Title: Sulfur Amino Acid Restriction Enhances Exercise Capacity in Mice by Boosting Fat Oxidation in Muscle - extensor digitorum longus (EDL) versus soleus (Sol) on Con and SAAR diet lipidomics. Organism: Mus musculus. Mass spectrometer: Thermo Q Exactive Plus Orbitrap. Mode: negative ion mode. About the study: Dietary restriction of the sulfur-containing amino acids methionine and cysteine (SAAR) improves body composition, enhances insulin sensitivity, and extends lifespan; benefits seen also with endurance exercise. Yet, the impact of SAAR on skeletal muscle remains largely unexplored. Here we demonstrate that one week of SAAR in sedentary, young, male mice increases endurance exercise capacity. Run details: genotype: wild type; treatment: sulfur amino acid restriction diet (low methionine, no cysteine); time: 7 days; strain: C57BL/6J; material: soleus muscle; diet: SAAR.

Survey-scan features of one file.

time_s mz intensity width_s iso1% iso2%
1179 963.722 1.9e5 10 88 -
1179 224.986 8.3e4 65 - -
1179 311.223 8.2e4 71 - -
1179 734.944 7.7e4 14 - -
1179 746.784 6.8e4 33 - -
1179 297.171 6.4e4 61 - -
1179 371.171 6.3e4 13 - -
1179 587.267 5.7e4 14 - -
1181 226.981 1.7e5 81 - -
1181 937.537 9.9e4 10 - -
1181 221.843 8.8e4 110 - -
1181 283.028 8.3e4 96 - -
1181 567.297 6.0e4 14 - -
1182 754.581 7.7e4 21 - -
1183 225.113 8.2e4 28 - -
1183 283.155 7.8e4 82 - -
1185 298.247 8.6e4 50 - -
1185 271.192 7.7e4 64 - -
1185 453.395 7.2e4 39 - -
1185 485.274 6.0e4 17 - -
1185 329.124 6.0e4 10 - -
1185 698.605 5.4e4 13 - -
1186 255.363 1.0e5 149 - -
1186 479.323 7.5e4 53 - -
1186 473.239 6.3e4 13 - -
1186 310.177 6.1e4 26 - -
1188 760.296 1.5e5 8 - -
1188 223.134 8.6e4 193 - -
1188 209.155 8.0e4 52 - -
1188 427.306 7.1e4 86 - -
1188 228.205 7.1e4 20 - -
1188 479.254 6.2e4 15 - -
1188 242.961 6.1e4 20 - -
1188 519.348 6.1e4 24 - -
1189 210.987 8.5e4 22 - -
1189 425.364 7.5e4 117 - -
1190 758.976 1.1e5 8 - -
1190 368.242 1.1e5 72 - -
1190 815.859 8.8e4 18 - -
1190 313.175 8.0e4 95 - -
1190 213.186 8.0e4 95 - -
1190 338.240 7.3e4 47 - -
1190 839.689 6.9e4 6 - -
1190 234.158 6.6e4 24 - -
1190 205.090 6.5e4 13 - -
1190 363.252 6.3e4 18 - -
1190 385.187 6.2e4 15 - -
1192 761.300 8.3e4 8 - -
1192 366.271 7.2e4 38 - -
1192 567.298 7.1e4 33 - -
1192 631.470 5.7e4 14 - -
1193 591.609 1.3e5 18 - -
1193 409.405 7.1e4 8 - -
1193 329.234 6.1e4 13 - -
1195 208.030 8.1e4 26 - -
1195 742.995 6.4e4 8 - -
1195 748.064 6.2e4 24 - -
1196 759.972 6.6e4 8 170 -
1196 383.317 6.2e4 28 - -
1196 445.244 6.0e4 21 - -
1196 325.312 5.8e4 10 - -
1196 201.941 5.5e4 11 - -
1197 965.734 1.6e5 7 84 67
1197 384.171 8.5e4 113 - -
1197 464.287 8.4e4 93 - -
1197 292.025 8.2e4 75 - -
1197 202.946 7.9e4 46 - -
1197 433.208 5.6e4 10 - -
1197 761.312 5.6e4 8 - -
1197 243.180 4.9e4 11 - -
1199 734.570 8.9e4 205 - -
1199 228.977 7.7e4 53 - -
1199 717.573 7.4e4 31 - -
1199 299.223 6.9e4 17 - -
1199 736.226 6.7e4 8 - -
1199 271.082 6.1e4 10 - -
1199 329.124 6.1e4 22 - -
1200 244.957 9.5e4 91 - -
1200 801.842 8.8e4 47 - -
1200 231.124 8.5e4 84 - -
1200 301.202 8.1e4 86 - -
1200 246.953 7.9e4 85 - -
1200 239.093 7.7e4 20 - -
1200 211.986 7.5e4 39 - -
1200 201.904 7.0e4 33 - -
1200 485.270 6.8e4 8 - -
1200 243.961 6.8e4 11 - -
1200 209.990 6.6e4 10 - -
1200 449.239 6.5e4 11 - -
1200 355.286 6.4e4 29 - -
1200 329.065 6.2e4 22 - -
1200 463.234 5.9e4 24 - -
1200 304.924 5.0e4 11 - -
1202 311.223 7.4e4 17 - -
1202 750.061 7.4e4 35 - -
1202 341.270 7.1e4 74 - -
1202 373.150 6.4e4 11 - -
1202 698.606 6.0e4 10 - -
1202 479.255 5.9e4 6 - -
1203 968.755 8.2e4 28 - -
1203 269.140 8.2e4 88 - -
1203 711.009 7.0e4 13 - -
1203 289.129 6.8e4 49 - -
1203 245.139 6.6e4 11 - -
1203 220.147 5.3e4 15 - -
1204 317.124 9.0e4 67 - -
1204 205.090 7.4e4 20 - -
1204 286.000 7.2e4 32 - -
1204 734.947 7.2e4 11 - -
1204 433.313 6.8e4 11 - -
1204 788.832 5.9e4 14 - -
1204 360.239 5.6e4 10 - -
1206 605.624 1.5e5 18 48 -
1206 791.543 1.3e5 43 - -
1206 255.103 1.0e5 35 - -
1206 283.112 1.0e5 29 - -
1206 210.987 8.2e4 21 - -
1206 285.098 7.4e4 43 - -
1206 287.004 7.1e4 54 - -
1206 554.337 6.6e4 36 - -
1206 223.990 6.0e4 8 - -
1209 503.204 6.9e4 13 - -
1209 461.239 6.7e4 22 - -
1209 824.444 5.8e4 6 - -
1209 857.593 5.7e4 13 - -
1209 482.187 5.3e4 10 - -
1209 744.295 4.9e4 8 - -
1210 793.541 8.4e4 7 - -
1210 401.181 7.2e4 96 - -
1210 722.651 6.0e4 11 - -
1210 481.185 5.8e4 11 - -
1210 341.206 5.3e4 6 - -
1210 505.152 5.0e4 11 - -
1211 758.961 1.7e5 18 52 -
1211 787.828 1.1e5 45 - -
1211 742.985 8.7e4 11 - -
1211 427.234 6.8e4 7 - -
1213 970.770 6.9e4 8 - -
1213 405.287 5.1e4 14 - -
1214 466.193 6.1e4 28 - -
1216 461.180 8.4e4 79 - -
1216 329.197 6.9e4 17 - -
1216 271.082 6.8e4 39 - -
1216 479.254 5.2e4 11 - -
1217 213.113 6.6e4 35 - -
1218 619.641 9.8e4 17 - -
1218 719.345 7.4e4 46 - -
1218 494.225 6.3e4 18 - -
1218 329.065 5.2e4 11 - -
1218 453.395 5.2e4 10 - -
1218 747.645 5.1e4 14 - -
1220 311.151 1.1e5 91 - -
1220 473.239 6.9e4 11 - -
1220 524.234 5.9e4 11 - -
1221 255.363 9.9e4 40 - -
1221 283.416 9.2e4 40 - -
1221 224.951 8.7e4 95 - -
1221 207.031 6.3e4 11 - -
1221 299.223 5.8e4 10 - -
1221 245.139 5.7e4 15 - -
1221 224.827 5.6e4 15 - -
1222 363.252 5.5e4 14 - -
1222 646.955 5.2e4 14 - -
1224 829.875 1.7e5 31 64 -
1224 311.223 8.4e4 17 - -
1224 355.177 7.6e4 17 - -
1224 287.004 7.0e4 17 - -
1224 503.203 6.9e4 10 - -
1224 477.234 6.5e4 18 - -
1225 754.580 6.8e4 29 - -
1225 447.224 6.6e4 17 - -
1225 445.244 6.5e4 15 - -
1225 582.369 6.0e4 8 - -
1225 202.946 5.5e4 18 - -
1227 201.904 6.9e4 43 - -
1227 275.169 5.7e4 13 - -
1227 210.987 5.5e4 14 - -
1227 475.256 5.1e4 13 - -
1228 568.125 6.6e4 36 - -
1229 736.218 7.6e4 32 - -
1229 443.227 7.0e4 71 - -
1229 323.151 5.5e4 8 - -
1229 804.293 5.4e4 7 - -
1231 633.657 1.0e5 35 65 -
1231 972.788 9.4e4 7 - -
1231 379.156 5.8e4 17 - -
1231 212.006 5.4e4 15 - -
1232 255.105 9.1e4 34 - -
1232 821.644 6.8e4 17 - -
1234 387.166 6.3e4 43 - -
1234 329.124 5.9e4 27 - -
1234 844.894 5.7e4 14 - -
1234 409.405 5.6e4 22 - -
1234 445.208 5.3e4 21 - -
1235 680.638 6.3e4 15 - -
1235 761.936 5.9e4 18 - -
1235 554.337 5.2e4 7 - -
1235 978.800 5.2e4 10 - -
1236 949.767 8.9e4 14 - -
1236 750.061 6.6e4 36 - -
